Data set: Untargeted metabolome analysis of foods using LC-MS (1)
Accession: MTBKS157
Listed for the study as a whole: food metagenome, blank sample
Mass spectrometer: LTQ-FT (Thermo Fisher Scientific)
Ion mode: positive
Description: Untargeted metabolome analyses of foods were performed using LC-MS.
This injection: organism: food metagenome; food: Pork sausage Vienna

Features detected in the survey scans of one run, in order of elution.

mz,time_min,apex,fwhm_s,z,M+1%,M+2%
1127.630,38.96,1.8e4,503,-,-,-
909.048,38.96,1.6e4,24,-,-,-
801.048,38.96,1.4e4,22,-,-,-
846.829,38.99,4.0e4,13,-,-,-
846.628,38.99,3.7e4,13,-,-,-
915.193,38.99,1.8e4,13,-,-,-
797.295,38.99,1.7e4,11,2,74,-
909.188,39.03,2.2e4,26,-,-,-
847.029,39.03,1.9e4,13,-,-,-
797.419,39.03,1.7e4,19,-,-,-
911.049,39.03,1.7e4,21,-,-,-
913.477,39.03,1.6e4,19,-,-,-
913.050,39.03,1.6e4,21,-,-,-
435.750,39.03,1.6e4,15,-,-,-
913.194,39.03,1.5e4,15,-,-,-
911.193,39.06,2.3e4,17,-,-,-
911.476,39.06,2.1e4,22,-,-,-
915.624,39.06,1.6e4,21,-,-,-
913.338,39.10,1.5e4,26,-,-,-
499.011,39.14,2.5e4,17,2,44,-
665.013,39.14,2.2e4,17,3,138,-
499.262,39.14,2.2e4,17,-,-,-
879.040,39.17,2.2e4,13,-,-,-
665.342,39.17,1.7e4,13,3,61,-
638.062,39.21,3.2e4,13,-,-,-
637.812,39.21,2.3e4,11,2,73,-
644.745,39.21,1.8e4,11,-,-,-
732.701,39.21,1.7e4,8,3,105,-
879.642,39.21,1.6e4,11,-,-,-
879.441,39.21,1.6e4,13,-,-,-
644.344,39.24,5.5e4,8,-,-,-
644.144,39.24,5.1e4,13,-,-,-
643.944,39.24,2.8e4,11,-,-,-
804.929,39.24,2.1e4,13,2,101,-
879.239,39.24,1.7e4,13,-,-,-
804.678,39.24,1.5e4,8,2,154,-
644.545,39.28,2.9e4,15,-,-,-
548.293,39.42,1.4e4,15,-,-,-
996.057,39.60,6.7e4,13,2,91,-
643.014,39.60,1.6e4,15,3,89,-
730.394,39.60,1.5e4,13,2,51,-
571.815,39.64,1.9e4,13,-,-,-
963.100,39.67,2.8e4,11,3,139,-
563.962,39.67,2.0e4,9,-,-,-
595.166,39.71,3.0e4,15,1,32,-
279.170,39.78,2.3e4,15,-,-,-
911.843,39.78,2.1e4,13,3,85,-
679.365,39.82,3.3e4,13,2,50,-
690.040,39.93,1.9e4,11,3,119,-
760.575,39.97,2.9e4,10,-,-,-
672.081,39.97,1.7e4,10,2,49,-
760.375,39.97,1.5e4,12,-,-,-
760.776,40.00,3.2e4,10,-,-,-
760.976,40.00,1.7e4,10,-,-,-
672.332,40.00,1.7e4,12,-,-,-
1080.527,40.06,2.8e4,12,3,175,-
806.393,40.06,1.9e4,14,2,61,-
947.822,40.06,1.7e4,8,-,-,-
652.829,40.06,1.7e4,12,-,-,-
894.472,40.06,1.5e4,8,-,-,-
806.144,40.10,1.8e4,6,2,94,-
342.170,40.13,1.6e4,14,-,-,-
873.640,40.17,5.6e4,14,-,-,-
873.841,40.17,4.6e4,10,-,-,-
1091.297,40.17,1.7e4,14,-,-,-
1091.046,40.17,1.6e4,10,2,95,-
727.700,40.20,7.2e4,12,3,87,-
727.868,40.20,7.1e4,12,3,78,-
872.839,40.20,3.7e4,12,-,-,-
727.531,40.20,2.9e4,15,1,43,-
676.698,40.20,2.0e4,12,3,145,-
748.640,40.20,2.0e4,755,-,-,-
908.451,40.20,1.5e4,10,-,-,-
1094.552,40.23,3.3e4,15,2,130,-
782.137,40.23,1.6e4,11,2,98,-
1094.802,40.26,4.0e4,11,2,67,-
962.240,40.26,3.1e4,763,-,-,-
562.950,40.26,2.9e4,781,-,-,-
782.388,40.26,2.6e4,9,-,-,-
959.674,40.26,2.3e4,774,-,-,-
561.194,40.26,2.2e4,775,-,-,-
800.446,40.29,6.5e4,11,3,145,-
878.841,40.29,2.9e4,15,-,-,-
879.243,40.29,2.5e4,7,-,-,-
732.534,40.29,2.4e4,13,2,54,-
673.218,40.29,2.3e4,749,-,-,-
1120.607,40.29,2.1e4,727,-,-,-
878.639,40.29,1.9e4,13,-,-,-
1094.300,40.29,1.7e4,13,-,-,-
1122.354,40.29,1.7e4,202,-,-,-
1125.866,40.29,1.6e4,126,-,-,-
762.791,40.29,1.5e4,7,-,-,-
771.425,40.32,2.4e4,11,2,75,-
608.203,40.32,1.6e4,11,-,-,-
881.643,40.36,8.0e4,12,1,8,-
881.844,40.36,6.7e4,10,-,-,-
881.241,40.36,2.8e4,12,1,76,-
879.041,40.36,2.6e4,13,-,-,-
734.536,40.36,2.5e4,14,1,51,-
765.999,40.36,2.0e4,12,-,-,-
638.164,40.36,2.0e4,6,3,79,-
637.398,40.36,1.6e4,15,2,73,-
763.195,40.36,1.6e4,15,-,-,-
734.870,40.39,7.9e4,12,-,-,-
881.443,40.39,5.5e4,12,1,29,-
734.703,40.39,4.9e4,10,3,114,-
882.044,40.39,4.9e4,12,-,-,-
735.203,40.39,3.1e4,14,-,-,-
765.797,40.39,2.5e4,12,-,-,-
765.597,40.39,2.0e4,14,-,-,-
765.396,40.39,1.6e4,8,1,46,-
630.843,40.42,1.6e4,14,2,67,-
963.910,40.42,1.5e4,10,-,-,-
976.146,40.42,1.5e4,15,3,151,-
460.247,40.46,2.6e4,10,3,48,-
910.064,40.46,1.8e4,18,-,-,-
732.362,40.49,6.8e4,10,2,140,-
909.857,40.49,2.0e4,8,-,-,-
910.264,40.49,1.9e4,13,-,-,-
801.442,40.60,1.9e4,9,-,-,-
800.770,40.60,1.5e4,18,-,-,-
895.855,40.68,1.7e4,16,-,-,-
829.456,40.72,6.9e4,11,3,131,-
848.462,40.72,4.6e4,11,3,127,-
662.829,40.72,2.5e4,13,2,55,-
662.578,40.72,1.6e4,11,-,-,-
732.137,40.75,1.8e4,11,-,-,-
279.170,40.82,2.2e4,16,1,19,-
940.675,40.82,1.9e4,11,-,-,-
590.270,40.86,2.1e4,60,-,-,-
916.277,40.90,1.8e4,9,-,-,-
916.075,40.90,1.7e4,11,-,-,-
915.874,40.90,1.6e4,18,-,-,-
952.068,40.90,1.6e4,11,-,-,-
570.810,40.90,1.6e4,9,-,-,-
951.869,40.94,2.3e4,9,-,-,-
954.433,40.98,6.8e4,13,2,69,-
757.081,40.98,2.5e4,12,3,153,-
730.346,41.01,3.8e4,11,2,56,-
847.067,41.01,2.2e4,11,-,-,-
624.359,41.05,2.2e4,11,3,100,-
590.771,41.05,1.5e4,52,-,-,-
742.026,41.08,5.4e4,12,3,119,-
862.466,41.08,1.5e4,15,2,99,-
631.991,41.12,2.5e4,12,3,107,-
1179.534,41.12,1.5e4,55,1,62,-
688.846,41.18,7.5e4,12,1,29,-
918.126,41.18,2.3e4,8,3,98,-
851.452,41.18,1.7e4,25,-,-,-
342.170,41.18,1.5e4,18,-,-,-
881.469,41.22,1.5e4,8,2,90,-
852.957,41.29,2.4e4,12,2,95,-
514.287,41.32,3.2e4,17,1,22,-
869.432,41.32,2.8e4,11,2,65,-
573.817,41.32,2.7e4,13,2,50,-
358.197,41.40,3.9e4,24,1,16,-
794.868,41.44,1.8e4,9,2,66,-
579.171,41.44,1.6e4,16,-,-,-
996.993,41.48,4.1e4,12,2,96,-
713.859,41.48,2.4e4,14,-,-,-
963.819,41.48,2.2e4,14,3,101,-
713.609,41.48,1.6e4,32,1,45,-
713.863,41.52,2.5e4,39,-,-,-
571.091,41.55,3.1e4,32,-,-,-
571.492,41.55,2.8e4,41,-,-,-
571.693,41.55,1.9e4,43,-,-,-
547.288,41.55,1.6e4,14,1,36,-
713.614,41.59,2.3e4,11,2,124,-
968.483,41.59,1.6e4,14,2,99,-
571.292,41.67,4.7e4,30,-,-,-
726.914,41.67,1.8e4,13,2,45,-
726.662,41.67,1.6e4,9,2,96,-
633.146,41.70,3.8e4,16,-,-,-
633.346,41.70,2.9e4,13,-,-,-
632.946,41.74,5.1e4,13,-,-,-
632.745,41.74,2.8e4,16,1,24,-
633.546,41.74,1.7e4,13,-,-,-
791.181,41.74,1.7e4,11,-,-,-
790.930,41.74,1.6e4,11,-,-,-
714.114,41.78,2.1e4,23,-,-,-
825.914,41.78,1.5e4,14,2,80,-
926.497,41.85,2.5e4,11,3,165,-
697.117,41.93,2.2e4,21,2,59,-
624.997,41.97,1.5e4,14,3,115,-
809.920,42.13,2.0e4,12,2,53,-
1079.223,42.13,2.0e4,12,3,246,-
810.170,42.13,1.5e4,10,-,-,-
1192.089,42.21,1.5e4,11,2,131,-
760.144,42.31,5.0e4,12,2,55,-
759.893,42.31,3.4e4,12,2,137,-
905.775,42.31,1.9e4,8,3,84,-
563.652,42.34,1.6e4,10,3,81,-
735.961,42.34,1.4e4,6,-,-,-
993.850,42.38,6.4e4,11,3,152,-
1055.873,42.41,4.4e4,11,3,184,-
745.887,42.41,2.4e4,11,-,-,-
792.154,42.41,1.9e4,11,2,126,-
746.140,42.41,1.5e4,13,-,-,-
792.405,42.45,3.5e4,11,1,12,-
608.202,42.45,1.8e4,18,1,26,-
